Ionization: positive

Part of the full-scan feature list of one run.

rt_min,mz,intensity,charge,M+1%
15.67,672.628,4.1e1,-,-
15.67,521.476,2.9e1,-,-
15.67,528.536,2.6e1,-,-
15.67,584.480,2.3e1,-,-
15.67,383.270,1.9e1,-,-
15.67,545.463,1.7e1,-,-
15.68,614.555,5.0e1,-,-
15.68,146.979,2.8e1,-,-
15.68,701.649,1.9e1,-,-
15.68,760.742,1.4e1,-,-
15.69,512.506,5.9e1,-,-
15.69,660.626,5.6e1,-,-
15.69,532.479,5.4e1,-,-
15.69,182.957,4.4e1,-,-
15.69,563.531,4.3e1,-,-
15.69,649.627,3.8e1,-,-
15.69,243.881,2.8e1,-,-
15.69,693.689,2.4e1,-,-
15.69,643.577,2.3e1,-,-
15.69,499.503,2.2e1,-,-
15.69,421.329,1.6e1,-,-
15.70,339.340,6.4e1,-,-
15.70,702.653,3.8e1,-,-
15.70,631.586,3.6e1,-,-
15.70,663.645,3.6e1,-,-
15.70,704.680,3.4e1,-,-
15.70,675.654,2.8e1,-,-
15.70,507.459,2.1e1,-,-
15.70,341.254,1.7e1,-,-
15.70,117.953,1.3e1,-,-
15.70,384.339,7.3e1,-,-
15.70,520.473,6.5e1,-,-
15.70,605.566,5.7e1,-,-
15.70,619.585,4.7e1,-,-
15.70,182.965,4.4e1,-,-
15.70,589.546,4.3e1,-,-
15.70,680.674,3.9e1,-,-
15.71,596.594,7.5e1,-,-
15.71,600.531,5.6e1,1,55
15.71,186.979,3.6e1,-,-
15.71,617.578,3.4e1,-,-
15.71,645.603,3.4e1,-,-
15.71,511.503,2.9e1,-,-
15.71,712.672,2.1e1,-,-
15.71,599.531,2.1e1,-,-
15.71,724.656,2.0e1,-,-
15.72,157.080,7.0e1,-,-
15.72,664.649,6.3e1,-,-
15.72,567.553,5.6e1,-,-
15.72,525.508,4.7e1,-,-
15.72,642.579,4.6e1,-,-
15.72,532.471,4.6e1,-,-
15.72,625.631,3.9e1,-,-
15.72,673.639,2.9e1,-,-
15.72,571.469,1.9e1,-,-
15.72,742.698,1.7e1,-,-
15.72,114.012,1.5e1,-,-
15.73,522.486,6.7e1,-,-
15.73,546.483,5.5e1,-,-
15.73,581.563,5.4e1,-,-
15.73,704.687,3.7e1,-,-
15.73,518.461,3.2e1,-,-
15.73,684.620,3.1e1,-,-
15.73,468.443,3.0e1,-,-
15.74,144.980,6.6e1,-,-
15.74,586.517,5.0e1,-,-
15.74,549.512,4.9e1,-,-
15.74,575.520,3.7e1,-,-
15.74,651.652,3.5e1,-,-
15.74,103.956,2.0e1,-,-
15.74,249.910,1.3e1,-,-
15.75,648.628,7.6e1,-,-
15.75,496.482,6.5e1,-,-
15.75,556.556,3.9e1,-,-
15.75,393.295,1.3e1,-,-
15.75,565.534,6.4e1,-,-
15.75,579.551,5.6e1,-,-
15.75,702.662,3.5e1,-,-
15.75,657.607,2.7e1,-,-
15.75,671.600,2.3e1,-,-
15.75,499.506,2.0e1,-,-
15.75,764.711,1.6e1,-,-
15.75,695.719,1.6e1,-,-
15.75,557.584,1.2e1,-,-
15.76,676.650,4.9e1,-,-
15.76,680.673,3.9e1,-,-
15.76,629.578,3.7e1,-,-
15.76,728.671,1.4e1,-,-
15.76,100.952,1.2e1,-,-
15.77,650.644,6.6e1,1,49
15.77,539.533,5.0e1,-,-
15.77,675.653,2.9e1,-,-
15.77,513.503,2.7e1,-,-
15.77,243.876,2.5e1,-,-
15.77,544.469,2.4e1,-,-
15.77,456.438,2.3e1,-,-
15.78,546.493,5.8e1,-,-
15.78,600.541,5.4e1,-,-
15.78,586.525,4.8e1,-,-
15.78,484.465,3.6e1,-,-
